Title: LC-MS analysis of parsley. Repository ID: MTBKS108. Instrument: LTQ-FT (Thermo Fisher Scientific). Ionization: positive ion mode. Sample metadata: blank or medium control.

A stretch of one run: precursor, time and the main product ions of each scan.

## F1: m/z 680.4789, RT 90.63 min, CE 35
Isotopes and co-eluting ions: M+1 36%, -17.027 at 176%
Major (over 40%):
662.6405 661.8484 637.6479 644.2710
Moderate (10 to 40%):
620.3122 634.3526 642.6804 621.4156 622.3370 605.6637

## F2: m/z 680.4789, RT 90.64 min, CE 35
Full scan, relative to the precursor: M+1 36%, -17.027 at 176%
Major (over 40%):
663.3262
Moderate (10 to 40%):
422.7194 621.5344 465.3106 479.2769 623.6848 653.3900 607.2936 591.8537 599.6696

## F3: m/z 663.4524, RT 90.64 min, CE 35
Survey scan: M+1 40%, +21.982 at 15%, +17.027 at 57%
Major (over 40%):
608.3822 609.4689 552.3503
Moderate (10 to 40%):
553.3782 607.3334 551.3819
Minor (up to 10%):
647.3445 496.3121 648.3925

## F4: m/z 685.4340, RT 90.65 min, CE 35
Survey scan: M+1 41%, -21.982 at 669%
Major (over 40%):
667.7079 668.7672
Moderate (10 to 40%):
639.8145 513.4737 628.6810 649.7722 655.4447 583.7837 641.4579 676.6441

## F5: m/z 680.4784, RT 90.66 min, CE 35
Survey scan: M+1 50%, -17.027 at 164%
Major (over 40%):
662.6296 661.7426 638.6353 620.2855 656.6671 513.3891
Moderate (10 to 40%):
602.4388 653.8868 621.6845 505.6869

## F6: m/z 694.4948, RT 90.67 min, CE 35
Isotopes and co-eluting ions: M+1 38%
Major (over 40%):
663.4443
Minor (up to 10%):
607.4041

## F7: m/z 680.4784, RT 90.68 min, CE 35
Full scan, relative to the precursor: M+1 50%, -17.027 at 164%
Major (over 40%):
663.0123 663.7541 625.5218
Moderate (10 to 40%):
479.4292 621.2169 507.3689 647.8040 509.6653 551.4138 601.1972

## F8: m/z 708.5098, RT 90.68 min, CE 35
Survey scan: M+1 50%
Major (over 40%):
663.4002 664.4799
Moderate (10 to 40%):
607.3505
Minor (up to 10%):
608.4554 690.8137

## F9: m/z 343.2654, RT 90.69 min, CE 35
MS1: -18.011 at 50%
Major (over 40%):
325.2869
Minor (up to 10%):
307.2206 248.9330 301.0758 109.1320 247.2872 123.0997 151.0504 175.0360 325.9173

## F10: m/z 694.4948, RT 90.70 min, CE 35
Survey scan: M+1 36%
Major (over 40%):
663.4548
Minor (up to 10%):
607.4250

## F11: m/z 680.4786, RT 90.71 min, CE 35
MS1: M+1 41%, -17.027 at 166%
Major (over 40%):
663.5850 662.5948 673.2465
Moderate (10 to 40%):
622.6569 423.3275 567.3815 599.6456 377.3353 635.4688 327.2227

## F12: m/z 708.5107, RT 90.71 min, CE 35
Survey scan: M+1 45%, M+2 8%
Major (over 40%):
663.4033 664.4072
Moderate (10 to 40%):
607.3876
Minor (up to 10%):
608.3453 691.5504

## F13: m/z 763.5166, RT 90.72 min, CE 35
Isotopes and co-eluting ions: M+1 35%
Major (over 40%):
744.7443 745.5960 753.2648 727.3209 717.2902 663.7009 719.8572
Moderate (10 to 40%):
552.0103 731.4656 664.9062

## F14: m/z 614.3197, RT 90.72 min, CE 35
Major (over 40%):
595.6579 567.5725
Moderate (10 to 40%):
568.7068 596.5058 604.6367 554.2740 283.3051 311.3698 291.2961 282.2966

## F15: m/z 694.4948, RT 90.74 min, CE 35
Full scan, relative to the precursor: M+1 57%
Major (over 40%):
663.3661
Minor (up to 10%):
607.3930

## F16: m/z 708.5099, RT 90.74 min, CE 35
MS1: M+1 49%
Major (over 40%):
663.3904
Moderate (10 to 40%):
607.5073
Minor (up to 10%):
691.0604

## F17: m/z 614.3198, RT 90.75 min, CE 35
Major (over 40%):
595.5644 596.5706 597.2491 568.5249
Moderate (10 to 40%):
567.3442 554.9326 571.0026 555.6046 391.3083 578.2920

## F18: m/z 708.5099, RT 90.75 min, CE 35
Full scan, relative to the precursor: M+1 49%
Major (over 40%):
663.4312 664.5439
Moderate (10 to 40%):
607.3517
Minor (up to 10%):
608.3647 691.4011

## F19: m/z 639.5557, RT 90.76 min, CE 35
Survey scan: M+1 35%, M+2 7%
Major (over 40%):
621.6110 406.9431 389.4495
Moderate (10 to 40%):
620.8076 388.8329 371.3428 387.1368 611.5375 205.1244 404.7750

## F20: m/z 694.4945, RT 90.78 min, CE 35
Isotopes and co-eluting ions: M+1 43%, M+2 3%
Major (over 40%):
663.4406 664.4070
Minor (up to 10%):
608.3942 607.4079

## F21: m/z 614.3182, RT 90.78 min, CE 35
Major (over 40%):
596.3756 597.1942 595.4311
Moderate (10 to 40%):
525.3968 567.5098 578.3010 565.1347 291.1519 579.2847 568.5298

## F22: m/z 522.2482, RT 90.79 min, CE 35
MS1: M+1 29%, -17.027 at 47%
Major (over 40%):
384.9766 504.5131
Moderate (10 to 40%):
433.1565 461.1222 505.2090
Minor (up to 10%):
463.4230 476.6682 367.2498 513.2547 332.3629

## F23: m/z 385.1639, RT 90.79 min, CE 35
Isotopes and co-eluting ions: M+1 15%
Major (over 40%):
265.1627 367.3312
Moderate (10 to 40%):
119.0465 366.3434
Minor (up to 10%):
325.3732 324.6543 129.0202 247.0797 310.7433 117.9821

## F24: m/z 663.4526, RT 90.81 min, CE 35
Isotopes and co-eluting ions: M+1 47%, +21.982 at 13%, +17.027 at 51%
Major (over 40%):
607.3712 551.3483
Minor (up to 10%):
495.3687

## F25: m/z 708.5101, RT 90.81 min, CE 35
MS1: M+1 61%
Major (over 40%):
663.4056
Moderate (10 to 40%):
607.3854
Minor (up to 10%):
690.6323

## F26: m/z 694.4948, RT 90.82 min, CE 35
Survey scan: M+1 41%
Major (over 40%):
663.4194 664.4346
Minor (up to 10%):
608.4294 607.3804

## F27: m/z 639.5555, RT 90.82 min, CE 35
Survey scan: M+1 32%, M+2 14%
Major (over 40%):
389.3963 621.5703 387.3184 611.6870
Moderate (10 to 40%):
620.8894 407.1536 371.2703 622.4503 406.4346 369.1403

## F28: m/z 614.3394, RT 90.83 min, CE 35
Major (over 40%):
595.5451 596.5396
Moderate (10 to 40%):
597.4370 567.5441 568.2391 578.3947 282.2728 335.3772 553.2301 442.0805

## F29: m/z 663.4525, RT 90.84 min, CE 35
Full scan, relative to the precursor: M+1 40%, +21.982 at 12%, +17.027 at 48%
Major (over 40%):
607.3498 551.2998
Minor (up to 10%):
495.3359

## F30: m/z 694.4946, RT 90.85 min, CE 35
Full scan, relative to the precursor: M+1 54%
Major (over 40%):
663.4318 664.5086
Minor (up to 10%):
607.3741 608.4098 677.0258 677.7313

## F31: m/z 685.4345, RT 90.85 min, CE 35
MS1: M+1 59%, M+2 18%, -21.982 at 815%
Major (over 40%):
667.0691
Moderate (10 to 40%):
667.9241 676.2815 429.2332 647.3738 639.7588 337.3422 635.4000 595.0584 638.9998

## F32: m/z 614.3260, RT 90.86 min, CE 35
Major (over 40%):
567.5657 596.3234 597.0615 283.3275 568.4396 595.5472 555.4102 604.9008
Moderate (10 to 40%):
547.4776 570.0931

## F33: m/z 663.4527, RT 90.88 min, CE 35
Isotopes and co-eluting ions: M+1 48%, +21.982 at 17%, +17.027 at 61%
Major (over 40%):
607.3521 551.3339
Minor (up to 10%):
495.3605

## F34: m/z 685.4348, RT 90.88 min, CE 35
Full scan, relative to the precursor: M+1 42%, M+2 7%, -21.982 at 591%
Major (over 40%):
667.5135
Moderate (10 to 40%):
666.6154 385.3655 555.6257 527.2538 424.9728 459.3235 409.2457 434.2152 295.0947

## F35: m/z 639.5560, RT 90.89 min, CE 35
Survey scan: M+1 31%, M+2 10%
Major (over 40%):
621.4830 389.3539
Moderate (10 to 40%):
406.8427 369.3380 371.2586 388.3011 387.1703
Minor (up to 10%):
579.5645 440.7062 611.3505

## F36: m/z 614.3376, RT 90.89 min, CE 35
Major (over 40%):
567.8173 596.4326 595.5906 597.5037 577.3155 553.5869
Moderate (10 to 40%):
282.2128 583.2913 407.4260 479.5563

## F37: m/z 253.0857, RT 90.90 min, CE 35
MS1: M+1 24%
Major (over 40%):
151.0262
Moderate (10 to 40%):
235.1388 225.2371 129.0415 238.1655 211.9100 211.1671
Minor (up to 10%):
195.0915 177.0061 189.0993

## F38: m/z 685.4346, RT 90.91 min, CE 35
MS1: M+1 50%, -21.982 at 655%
Major (over 40%):
666.8620 667.6539 639.2314
Moderate (10 to 40%):
621.2465 422.0491 625.6006 649.7341 487.3210 640.4450 481.2808

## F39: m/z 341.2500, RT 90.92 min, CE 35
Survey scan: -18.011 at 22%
Major (over 40%):
323.2553
Minor (up to 10%):
173.0050 143.1048 247.3074 305.2829 168.9664 121.0531 299.2133 159.0812 187.0736

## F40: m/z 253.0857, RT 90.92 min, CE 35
Major (over 40%):
150.9921 235.1520
Moderate (10 to 40%):
237.9743 195.1070 225.1817 197.0650 129.0449
Minor (up to 10%):
167.0989 211.2016 177.0878

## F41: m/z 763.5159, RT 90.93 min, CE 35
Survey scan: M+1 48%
Major (over 40%):
744.9139 716.9907 719.7320 746.0057 725.6254 718.2504 703.6553
Moderate (10 to 40%):
701.6727 535.0410 589.7291

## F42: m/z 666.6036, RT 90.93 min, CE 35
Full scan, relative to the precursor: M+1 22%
Major (over 40%):
610.4266 648.7462
Moderate (10 to 40%):
609.4534 553.3033 554.4539 648.1060 649.7109 620.2182
Minor (up to 10%):
465.3933 608.3491

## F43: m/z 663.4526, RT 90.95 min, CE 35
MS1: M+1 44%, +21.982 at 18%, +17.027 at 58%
Major (over 40%):
607.3810 608.3839
Moderate (10 to 40%):
551.3443 552.4258
Minor (up to 10%):
495.3898 496.4566

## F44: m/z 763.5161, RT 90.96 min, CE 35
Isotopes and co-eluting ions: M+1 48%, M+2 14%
Major (over 40%):
745.0052
Moderate (10 to 40%):
740.4908 407.4254 746.5792 309.3249 717.9699 296.1923 698.9764 719.6789 267.1601

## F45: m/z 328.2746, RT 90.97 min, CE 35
Major (over 40%):
310.2650 309.2296
Minor (up to 10%):
282.2658 250.2533 214.0786 228.1742 291.3636 129.0592 213.0743 143.0719

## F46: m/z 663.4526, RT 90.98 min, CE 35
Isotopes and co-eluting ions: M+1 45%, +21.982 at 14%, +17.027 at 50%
Major (over 40%):
607.3640 608.3867 551.3568
Moderate (10 to 40%):
552.3561
Minor (up to 10%):
495.3200

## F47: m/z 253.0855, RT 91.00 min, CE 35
Major (over 40%):
151.0253 235.0474
Moderate (10 to 40%):
225.2372 238.0869 217.1740 128.9389 197.0778
Minor (up to 10%):
211.1537 152.0541 212.0028

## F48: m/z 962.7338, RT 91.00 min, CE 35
Major (over 40%):
943.7505 944.4493 779.1731 922.0397 926.6816 892.5753
Moderate (10 to 40%):
902.5884 915.8140 905.4435 809.1259

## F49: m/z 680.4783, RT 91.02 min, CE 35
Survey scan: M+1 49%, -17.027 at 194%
Major (over 40%):
661.9288 662.8041
Moderate (10 to 40%):
609.6627 620.7718 619.3307 606.3500 674.2210 350.2405 667.0313 644.0187

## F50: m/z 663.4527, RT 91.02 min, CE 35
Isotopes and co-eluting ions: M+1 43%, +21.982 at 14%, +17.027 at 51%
Major (over 40%):
607.3847 551.3416
Moderate (10 to 40%):
608.3813 552.3246
Minor (up to 10%):
495.2989 496.3644

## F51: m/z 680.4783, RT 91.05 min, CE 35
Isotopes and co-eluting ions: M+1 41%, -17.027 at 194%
Major (over 40%):
661.7813
Moderate (10 to 40%):
624.4983 662.8622 429.2731 595.1506 369.1522 382.2658 538.5751 507.5337 561.5967

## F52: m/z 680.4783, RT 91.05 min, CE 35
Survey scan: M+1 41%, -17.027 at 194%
Major (over 40%):
662.7718 663.6534
Moderate (10 to 40%):
382.1860 634.8444 621.3644 625.3903 644.7294 532.1353 551.3083 531.2948

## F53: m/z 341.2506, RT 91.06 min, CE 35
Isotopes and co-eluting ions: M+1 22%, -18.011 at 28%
Major (over 40%):
323.3472
Minor (up to 10%):
322.7443 247.3135 305.3485 135.0881 173.0909 169.0499 143.0898 245.1955 121.0650

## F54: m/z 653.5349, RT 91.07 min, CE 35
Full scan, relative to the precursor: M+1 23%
Major (over 40%):
635.6617
Moderate (10 to 40%):
634.9670
Minor (up to 10%):
389.4395 401.2746 595.6104 323.2439 523.3458 387.1345 471.2363 637.7219

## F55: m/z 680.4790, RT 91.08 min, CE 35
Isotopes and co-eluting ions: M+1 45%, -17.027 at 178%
Major (over 40%):
662.5579
Moderate (10 to 40%):
634.3101 661.4940 606.6657 663.3313 530.6946 494.1613 633.1277 413.3280 440.2903

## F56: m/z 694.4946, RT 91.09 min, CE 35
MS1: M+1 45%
Major (over 40%):
663.4241
Minor (up to 10%):
607.3893

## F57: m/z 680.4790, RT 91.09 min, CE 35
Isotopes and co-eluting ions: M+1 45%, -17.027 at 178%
Major (over 40%):
663.3042
Moderate (10 to 40%):
625.5687 645.4909 495.4139 664.4799 593.6313 621.5449 635.8327 508.9514 375.2906

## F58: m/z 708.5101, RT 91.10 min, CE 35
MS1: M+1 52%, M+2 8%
Major (over 40%):
663.4276 664.3926
Moderate (10 to 40%):
607.3652
Minor (up to 10%):
608.5320 691.5250 690.6772

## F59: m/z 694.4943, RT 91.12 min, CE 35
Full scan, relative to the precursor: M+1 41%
Major (over 40%):
663.3777
Minor (up to 10%):
607.4290

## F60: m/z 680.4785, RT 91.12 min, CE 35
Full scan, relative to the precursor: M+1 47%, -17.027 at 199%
Major (over 40%):
663.8076 663.0156
Moderate (10 to 40%):
664.8080 635.7956 622.1824 621.3666 623.1544 634.7255 594.3524 507.4529

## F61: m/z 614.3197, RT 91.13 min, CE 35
Major (over 40%):
596.3976 595.4041 282.3158
Moderate (10 to 40%):
567.5692 568.5590 283.2836 578.2462 555.5980 532.6407 307.1389

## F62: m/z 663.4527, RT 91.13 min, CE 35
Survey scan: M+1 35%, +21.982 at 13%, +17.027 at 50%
Major (over 40%):
608.4140 609.4081 552.3307
Moderate (10 to 40%):
553.3201 607.4855 551.3264
Minor (up to 10%):
647.5743 496.4641 646.6279 495.4250

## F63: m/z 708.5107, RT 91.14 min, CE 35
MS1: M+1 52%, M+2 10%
Major (over 40%):
663.4455 664.4459
Moderate (10 to 40%):
607.3010 608.4636
Minor (up to 10%):
691.4620

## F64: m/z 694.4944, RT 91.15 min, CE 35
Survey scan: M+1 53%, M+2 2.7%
Major (over 40%):
663.4091
Minor (up to 10%):
607.3350

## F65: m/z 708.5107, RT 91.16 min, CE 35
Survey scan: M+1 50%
Major (over 40%):
663.4972
Moderate (10 to 40%):
607.4189

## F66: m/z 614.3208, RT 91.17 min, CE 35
Major (over 40%):
595.4595 567.6015
Moderate (10 to 40%):
596.4921 283.3040 465.2154 573.1445 553.2817 577.5734 582.5530 282.2291

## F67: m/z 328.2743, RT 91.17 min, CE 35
Major (over 40%):
310.2481
Moderate (10 to 40%):
309.2607
Minor (up to 10%):
282.3332 250.1945 213.2194 214.2011 129.0603 249.1985 155.1315 281.2550

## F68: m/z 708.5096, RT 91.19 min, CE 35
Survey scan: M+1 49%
Major (over 40%):
663.4206
Moderate (10 to 40%):
607.3464

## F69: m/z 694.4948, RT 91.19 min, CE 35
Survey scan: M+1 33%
Major (over 40%):
663.3806 664.5031
Minor (up to 10%):
607.4190 608.4784 676.8705

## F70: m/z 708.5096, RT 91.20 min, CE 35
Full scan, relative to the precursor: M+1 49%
Major (over 40%):
663.3734 664.4361
Moderate (10 to 40%):
607.3758
Minor (up to 10%):
608.4733 691.4898

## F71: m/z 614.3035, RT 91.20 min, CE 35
Major (over 40%):
596.5853 595.5079 567.8893
Moderate (10 to 40%):
568.7280 283.3141 597.3417 469.3873 555.3609 509.3578 604.9433

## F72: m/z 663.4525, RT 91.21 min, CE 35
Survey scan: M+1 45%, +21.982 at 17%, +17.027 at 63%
Major (over 40%):
608.4088 609.4246 552.3690
Moderate (10 to 40%):
553.4477 607.6033 551.3964
Minor (up to 10%):
647.4832 496.3759 497.3344

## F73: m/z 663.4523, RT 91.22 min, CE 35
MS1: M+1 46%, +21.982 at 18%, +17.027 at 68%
Major (over 40%):
607.3821 551.3149
Minor (up to 10%):
495.3676

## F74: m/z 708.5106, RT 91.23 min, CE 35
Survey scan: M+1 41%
Major (over 40%):
663.4500
Moderate (10 to 40%):
607.3404

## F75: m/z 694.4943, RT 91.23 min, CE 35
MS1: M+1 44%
Major (over 40%):
664.4484 663.4338
Minor (up to 10%):
608.4525 607.4048

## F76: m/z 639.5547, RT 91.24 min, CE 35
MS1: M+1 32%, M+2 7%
Major (over 40%):
389.1943 621.5912 406.8833 620.7888
Moderate (10 to 40%):
387.3521 611.5286 371.4526 369.3158 622.5616 319.0569

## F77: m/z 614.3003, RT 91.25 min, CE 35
Major (over 40%):
595.4841 596.4797
Moderate (10 to 40%):
597.4160 578.2576 555.2798 485.0971 497.5414 307.3149 527.6276 568.3462

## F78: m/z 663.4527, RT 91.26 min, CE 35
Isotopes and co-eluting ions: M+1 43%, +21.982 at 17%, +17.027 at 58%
Major (over 40%):
607.3452 551.3746
Minor (up to 10%):
495.3499

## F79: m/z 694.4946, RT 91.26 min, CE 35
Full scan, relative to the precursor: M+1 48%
Major (over 40%):
663.3967 664.5137
Minor (up to 10%):
608.5283 607.3946

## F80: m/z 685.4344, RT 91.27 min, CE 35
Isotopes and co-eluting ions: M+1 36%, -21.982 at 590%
Major (over 40%):
666.8235
Moderate (10 to 40%):
667.7501 649.5673 639.3135 431.3746 428.3480
Minor (up to 10%):
514.9764 342.2267 675.7693 355.2925

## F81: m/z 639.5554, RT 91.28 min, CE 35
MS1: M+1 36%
Major (over 40%):
621.4227 389.3632 407.0709
Moderate (10 to 40%):
406.3555 387.1675 579.2400 326.3758 371.2946 388.3734 565.4379

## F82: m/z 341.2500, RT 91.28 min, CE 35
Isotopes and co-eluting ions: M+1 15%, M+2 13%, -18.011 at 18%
Major (over 40%):
323.2520
Minor (up to 10%):
247.2323 173.0175 187.0646 143.0602 305.2868 169.0350 135.0269 295.2371

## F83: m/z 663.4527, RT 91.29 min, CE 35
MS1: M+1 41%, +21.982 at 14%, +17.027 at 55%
Major (over 40%):
607.3643 551.3184
Minor (up to 10%):
495.3422

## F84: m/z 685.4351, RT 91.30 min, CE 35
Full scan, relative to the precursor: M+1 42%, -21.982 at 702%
Major (over 40%):
667.4261 666.6310 639.3759
Moderate (10 to 40%):
675.8766 583.9567 267.2615 625.7241 457.1255 662.2169 572.4987

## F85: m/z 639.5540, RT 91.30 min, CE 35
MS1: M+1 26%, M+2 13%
Major (over 40%):
621.5589 389.3969 620.7778 406.6571
Moderate (10 to 40%):
611.7868 387.2781 593.2027 369.4061 407.2798 326.3793

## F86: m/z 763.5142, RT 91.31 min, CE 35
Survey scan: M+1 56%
Major (over 40%):
745.0633 717.2314
Moderate (10 to 40%):
519.3603 746.0174 507.2625 661.5517 704.0948 549.4902 417.1368 662.5358

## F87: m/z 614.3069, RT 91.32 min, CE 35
Major (over 40%):
595.6742 596.5739
Moderate (10 to 40%):
568.6363 567.6452 572.8375 539.3730 556.9385 525.5639 578.7919 425.4487

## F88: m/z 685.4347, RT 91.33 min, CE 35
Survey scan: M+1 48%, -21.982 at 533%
Major (over 40%):
666.6525 667.4480 639.4684 625.2536
Moderate (10 to 40%):
447.3352 611.3497 681.4506 652.6413 656.8881 468.7971

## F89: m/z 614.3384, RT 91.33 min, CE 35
Major (over 40%):
596.4529 595.4529 597.3339
Moderate (10 to 40%):
570.5550 541.3738 555.2181 525.4555 483.4589 572.5612 568.6429

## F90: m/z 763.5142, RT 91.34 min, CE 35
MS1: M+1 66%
Major (over 40%):
744.8468 745.5844 714.0705
Moderate (10 to 40%):
721.8757 663.5944 754.7974 657.1573 703.8976 674.6196 748.0078

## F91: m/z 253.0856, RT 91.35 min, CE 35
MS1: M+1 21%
Major (over 40%):
151.0586 235.1012
Moderate (10 to 40%):
225.1820 238.0578 195.0171
Minor (up to 10%):
128.9481 197.1294 152.0884 217.0878 169.0239

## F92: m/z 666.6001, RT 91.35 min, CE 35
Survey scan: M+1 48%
Major (over 40%):
610.5045 648.2830
Moderate (10 to 40%):
609.3675 554.2698 553.3952 649.0433 649.7112
Minor (up to 10%):
608.2974 496.9062 630.3906

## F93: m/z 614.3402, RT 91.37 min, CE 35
Major (over 40%):
596.5043 595.6860
Moderate (10 to 40%):
567.6882 555.2944 578.5972 570.0995 577.7419 283.2363 465.4896 539.6096

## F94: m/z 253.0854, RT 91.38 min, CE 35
Major (over 40%):
150.9920
Moderate (10 to 40%):
235.0885 225.1656 238.1546 197.0173
Minor (up to 10%):
195.1655 152.1259 128.9374 179.1535 122.9949

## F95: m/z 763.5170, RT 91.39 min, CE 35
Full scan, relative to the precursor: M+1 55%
Major (over 40%):
745.6514 717.4730 744.7391 591.5599
Moderate (10 to 40%):
437.4489 570.6714 568.5056 664.4260 748.1988 545.4862

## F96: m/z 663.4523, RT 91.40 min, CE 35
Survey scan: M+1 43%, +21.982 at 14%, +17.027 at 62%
Major (over 40%):
607.3774 551.3707
Moderate (10 to 40%):
608.4672 552.3610
Minor (up to 10%):
495.3231 496.3851

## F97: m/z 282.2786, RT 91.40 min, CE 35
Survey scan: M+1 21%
Major (over 40%):
265.1887 247.2220
Minor (up to 10%):
149.1346 135.1030 163.0950 212.2478 177.1413 109.0681 184.1670 191.1990

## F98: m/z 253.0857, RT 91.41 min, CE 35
Major (over 40%):
151.0215 235.1810
Moderate (10 to 40%):
238.1582 128.8880 195.1848 225.2219 217.0978 211.1523 152.0594
Minor (up to 10%):
197.1521

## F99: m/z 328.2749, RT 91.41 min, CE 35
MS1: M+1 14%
Major (over 40%):
310.2851
Moderate (10 to 40%):
309.2576
Minor (up to 10%):
214.1242 128.9496 282.3421 228.1133 213.2388 291.6999 155.0896 226.9684

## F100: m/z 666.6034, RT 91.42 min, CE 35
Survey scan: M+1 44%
Major (over 40%):
610.5146 554.3576 609.5656 648.4437
Moderate (10 to 40%):
553.4376 608.9107 649.5936
Minor (up to 10%):
621.3564 325.9429 636.5331

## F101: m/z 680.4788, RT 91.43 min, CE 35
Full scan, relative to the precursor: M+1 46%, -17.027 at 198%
Major (over 40%):
661.9791 662.7745
Moderate (10 to 40%):
620.5056 651.7358 592.3127 619.5640 657.3268 481.7935 634.4024 409.1351

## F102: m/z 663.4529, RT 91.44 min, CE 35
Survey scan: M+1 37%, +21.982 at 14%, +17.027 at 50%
Major (over 40%):
607.3915
Moderate (10 to 40%):
551.3513 608.4584 552.4259
Minor (up to 10%):
495.3984

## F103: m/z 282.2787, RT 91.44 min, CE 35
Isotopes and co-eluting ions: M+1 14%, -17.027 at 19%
Major (over 40%):
265.2432 247.2458
Moderate (10 to 40%):
149.1382
Minor (up to 10%):
108.9727 184.1566 163.1279 177.1366 135.0863 95.0208 212.1084

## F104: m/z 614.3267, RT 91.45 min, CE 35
Major (over 40%):
596.5027 595.4738 567.2266 577.9594
Moderate (10 to 40%):
395.3117 568.0988 568.7426 353.2283 597.4685 415.3601

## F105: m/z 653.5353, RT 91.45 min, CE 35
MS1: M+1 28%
Major (over 40%):
635.6021
Moderate (10 to 40%):
634.8857
Minor (up to 10%):
403.1660 387.2818 401.2879 407.0778 443.3500 323.3770 428.7167 389.3636

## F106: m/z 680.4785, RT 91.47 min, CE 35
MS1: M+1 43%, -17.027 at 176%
Major (over 40%):
662.0389
Moderate (10 to 40%):
662.8810 631.4783 482.3569 350.6621 663.6099 645.5823 634.8710 461.3794 577.6255

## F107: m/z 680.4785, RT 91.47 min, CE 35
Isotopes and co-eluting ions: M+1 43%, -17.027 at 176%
Major (over 40%):
663.4925 662.7778 621.5689
Moderate (10 to 40%):
635.4745 654.3537 467.1573 657.5347 325.2705 597.2100 350.2048

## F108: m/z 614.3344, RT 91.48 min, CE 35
Major (over 40%):
595.6195 568.2088 596.6292
Moderate (10 to 40%):
597.8986 569.6407 555.5852 368.0507 578.5610 381.3758 540.2437

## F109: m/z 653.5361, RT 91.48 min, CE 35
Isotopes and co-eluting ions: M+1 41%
Major (over 40%):
635.7339
Moderate (10 to 40%):
635.1248
Minor (up to 10%):
403.3882 265.1472 387.3075 617.4819 607.2770 443.5281 383.3599 389.1955

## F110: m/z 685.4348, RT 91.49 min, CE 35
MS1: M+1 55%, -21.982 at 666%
Major (over 40%):
667.6368 668.6534 625.5718 639.9832
Moderate (10 to 40%):
641.4077 431.1196 626.4617 506.6084 669.3123 649.8378

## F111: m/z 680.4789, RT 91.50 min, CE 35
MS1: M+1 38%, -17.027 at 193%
Major (over 40%):
662.7411 661.6671
Moderate (10 to 40%):
650.9797 624.4576 635.1181 649.1284 239.0237 309.3306 477.3877 633.9612

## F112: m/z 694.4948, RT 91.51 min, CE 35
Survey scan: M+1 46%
Major (over 40%):
663.3705
Minor (up to 10%):
607.3530

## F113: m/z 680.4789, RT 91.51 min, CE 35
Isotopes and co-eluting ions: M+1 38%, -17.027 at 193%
Major (over 40%):
663.2928
Moderate (10 to 40%):
621.5984 635.3261 664.0876 624.7608 376.4451 554.6453 454.5443 659.7227
Minor (up to 10%):
311.1954

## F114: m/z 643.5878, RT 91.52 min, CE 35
Major (over 40%):
624.7778 625.9050
Moderate (10 to 40%):
637.1634 585.6868 611.4354 583.5955 606.6489 567.8215 307.1705 510.6932

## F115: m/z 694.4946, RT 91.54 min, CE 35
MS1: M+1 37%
Major (over 40%):
663.3831
Minor (up to 10%):
607.3708

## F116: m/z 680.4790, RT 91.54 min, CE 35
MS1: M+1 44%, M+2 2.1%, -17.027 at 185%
Major (over 40%):
663.5523 662.4677
Moderate (10 to 40%):
635.0683 621.3995 607.4239 335.2476 644.9965 435.2737 664.5589 636.0799

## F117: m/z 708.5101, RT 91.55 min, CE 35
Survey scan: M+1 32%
Major (over 40%):
663.4040 664.4806
Moderate (10 to 40%):
607.3904
Minor (up to 10%):
608.4847 691.4951 692.3925

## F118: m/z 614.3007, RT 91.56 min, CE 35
Major (over 40%):
596.2956 595.4531 567.6598
Moderate (10 to 40%):
573.6335 597.2943 495.3473 521.5674 437.3818 425.5055 351.2126
